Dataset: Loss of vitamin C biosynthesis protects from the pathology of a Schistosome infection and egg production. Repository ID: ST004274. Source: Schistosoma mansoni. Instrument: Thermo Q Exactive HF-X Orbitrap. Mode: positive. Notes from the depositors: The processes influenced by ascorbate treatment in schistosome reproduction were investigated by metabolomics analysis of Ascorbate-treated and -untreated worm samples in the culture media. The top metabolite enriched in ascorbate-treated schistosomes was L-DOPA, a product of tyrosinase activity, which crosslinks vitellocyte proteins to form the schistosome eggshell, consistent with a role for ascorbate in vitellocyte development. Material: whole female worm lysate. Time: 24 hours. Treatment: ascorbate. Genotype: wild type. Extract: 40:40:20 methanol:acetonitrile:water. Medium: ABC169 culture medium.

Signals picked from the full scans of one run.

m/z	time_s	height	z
400.940	673	1.9e5	-
779.606	673	1.6e5	-
714.557	673	1.4e5	-
460.948	673	7.6e4	-
769.332	673	6.6e4	-
297.082	673	5.6e4	-
714.975	674	1.2e5	-
923.524	674	1.0e5	-
118.110	674	1.0e5	-
194.154	674	7.8e4	-
202.180	674	7.7e4	-
95.085	674	7.0e4	-
207.017	674	6.5e4	-
341.002	675	3.6e5	-
779.516	675	1.6e5	-
212.089	675	1.1e5	-
370.294	675	7.9e4	-
431.085	675	5.5e4	-
112.075	675	5.3e4	-
88.076	676	2.1e6	-
322.992	676	9.7e5	-
369.249	676	1.4e5	-
172.116	676	9.5e4	-
121.065	676	7.8e4	-
127.086	677	1.2e5	-
422.921	677	1.1e5	-
213.123	677	9.8e4	-
869.086	677	9.0e4	-
279.092	679	7.5e4	-
779.881	679	7.2e4	-
364.243	679	6.3e4	-
167.081	679	5.7e4	-
857.366	680	1.3e5	-
156.073	680	1.3e5	-
714.889	680	1.1e5	-
248.058	680	9.3e4	-
984.829	680	9.2e4	-
795.152	680	8.8e4	-
251.166	681	1.3e5	-
225.042	682	7.8e4	-
529.971	682	6.1e4	-
487.212	683	1.3e6	-
212.100	683	1.5e5	-
156.080	683	1.2e5	-
926.302	683	1.2e5	-
353.002	683	6.7e4	-
509.194	684	2.0e5	-
94.929	684	7.0e4	-
252.143	685	8.3e4	-
488.215	687	2.7e5	-
161.128	687	1.4e5	-
333.168	687	6.9e4	-
189.134	688	2.7e5	-
714.808	689	1.1e5	-
239.105	689	9.0e4	-
172.116	689	7.9e4	-
583.922	690	9.0e4	-
156.080	690	6.8e4	-
199.039	690	6.6e4	-
545.966	691	6.1e5	1
545.978	691	4.4e5	-
567.961	691	1.6e5	-
360.218	691	1.3e5	-
561.953	691	1.3e5	-
585.958	691	1.1e5	-
643.943	691	8.9e4	-
225.042	691	8.4e4	-
586.992	692	7.2e5	1
563.976	692	4.3e5	1
714.640	692	2.2e5	-
212.089	692	1.5e5	-
315.079	692	1.3e5	-
952.634	692	1.1e5	-
977.872	692	1.0e5	-
212.090	692	8.8e4	-
167.048	692	8.0e4	-
75.100	692	7.0e4	-
152.056	694	1.5e5	-
140.001	694	1.2e5	-
98.060	694	8.8e4	-
166.051	694	7.9e4	-
567.948	695	1.5e5	-
222.054	695	1.2e5	-
183.061	695	8.8e4	-
779.522	695	8.5e4	-
194.084	695	8.5e4	-
642.780	695	6.2e4	-
143.081	696	6.5e4	-
325.160	697	2.2e5	-
869.144	697	1.9e5	-
464.080	698	3.3e5	-
714.725	698	1.3e5	-
158.081	699	9.5e4	-
779.605	703	7.1e4	-
123.080	703	6.0e4	-
156.079	704	1.2e5	-
212.101	705	1.3e5	-
156.080	705	1.0e5	-
124.039	705	9.1e4	-
250.038	705	5.3e4	-
